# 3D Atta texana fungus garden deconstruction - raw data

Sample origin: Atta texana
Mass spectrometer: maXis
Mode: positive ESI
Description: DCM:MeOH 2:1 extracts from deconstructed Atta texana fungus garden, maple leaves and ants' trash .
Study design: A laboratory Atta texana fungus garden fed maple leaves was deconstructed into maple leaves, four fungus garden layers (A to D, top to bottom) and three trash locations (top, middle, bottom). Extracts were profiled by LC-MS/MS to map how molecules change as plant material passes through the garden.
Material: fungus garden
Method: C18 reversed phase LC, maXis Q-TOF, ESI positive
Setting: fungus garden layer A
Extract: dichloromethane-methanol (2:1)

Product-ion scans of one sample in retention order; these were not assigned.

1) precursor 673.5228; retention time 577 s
165.0898|122
177.0863|1000
178.0868|77
179.1034|30
181.1212|64
193.1171|320
209.1479|25
249.1461|39
265.1767|220
266.1774|47
337.2324|350
338.2314|58
353.2633|26
425.3215|40
497.3777|78
573.4869|28
576.5110|62
577.5186|25

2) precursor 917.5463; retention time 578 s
460.2265|223
519.2319|171
520.2518|409
533.2579|210
579.2256|847
580.2289|303
592.2634|273
593.2793|634
594.2783|400
606.2864|181
607.2872|194
623.2501|207
638.2346|179
639.2502|643
640.2498|436
745.3632|1000
746.3595|454
917.5412|767

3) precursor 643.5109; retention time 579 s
177.0867|1000
178.0896|101
179.0987|24
193.1182|527
194.1230|26
209.1488|31
265.1747|23
337.2345|357
338.2418|53
353.2676|46
355.2419|24
497.3850|98
498.3857|36

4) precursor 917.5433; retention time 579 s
520.2405|212
533.2488|138
551.2678|201
575.2632|287
579.2281|150
592.2641|147
593.2746|461
594.2728|136
606.2792|183
623.2388|180
639.2357|156
641.2408|167
719.3475|150
745.3594|1000
746.3623|389
747.3666|150
901.5483|142
917.5460|792

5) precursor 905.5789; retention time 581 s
533.2515|47
567.2598|453
568.2572|178
593.2794|82
594.2688|61
595.2433|26
596.2740|27
611.2617|27
626.2709|310
627.2809|1000
628.2834|329
629.2823|64
885.5509|68
886.5388|54
887.5613|28
901.5377|26
903.5685|94
905.5787|964

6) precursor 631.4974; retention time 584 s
147.1151|44
201.1264|26
320.2478|31
324.2101|47
330.2675|27
362.1880|67
418.2494|137
459.3198|27
470.3682|26
474.3126|1000
475.3125|331
476.3117|57
530.3731|527
531.3819|213
586.4380|327
587.4348|137
588.4638|26
631.4919|30

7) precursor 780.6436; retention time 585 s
184.0711|118
251.1345|74
279.1347|308
297.1470|130
363.2619|93
391.2575|1000
392.2605|221
393.2633|76
409.2687|323
410.2681|123
521.3952|430
522.3990|181
539.4047|126
623.4572|89
651.5228|126
735.5967|325
736.5944|134
777.5511|128

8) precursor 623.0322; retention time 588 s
125.9907|82
287.9445|70
289.9459|76
329.9555|81
331.9526|147
351.9586|151
353.9542|76
393.9671|251
413.9764|135
415.9734|144
455.9831|244
457.9897|77
475.9932|156
477.9910|439
540.0058|1000
541.0102|161
558.0131|327
623.0309|865

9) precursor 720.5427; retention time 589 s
131.0864|57
148.9949|62
242.1133|63
278.1396|229
324.1417|217
390.2639|82
392.2804|68
410.2865|67
436.2671|157
452.3008|84
496.2903|353
497.2980|100
548.3952|133
564.4362|56
566.4148|87
608.4186|447
609.4193|227
720.5403|1000

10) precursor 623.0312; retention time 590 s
289.9442|77
331.9524|146
351.9603|80
353.9579|111
393.9687|181
411.9807|55
413.9758|184
414.9619|77
415.9726|170
455.9832|209
457.9786|61
475.9948|185
477.9892|279
478.9932|57
540.0058|927
541.0073|82
558.0185|353
623.0317|1000

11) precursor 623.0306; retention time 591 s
245.9349|107
269.9382|88
331.9508|113
351.9582|96
393.9676|342
405.3721|129
413.9755|129
415.9694|151
433.3644|123
455.9890|276
457.9798|87
475.9954|234
477.9897|512
478.9945|105
540.0068|776
541.0065|183
558.0206|369
623.0339|1000

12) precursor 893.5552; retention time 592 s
362.1551|60
380.1664|68
538.2301|27
539.2394|1000
540.2437|417
541.2529|67
583.2401|35
615.2549|165
616.2560|59
893.5572|107
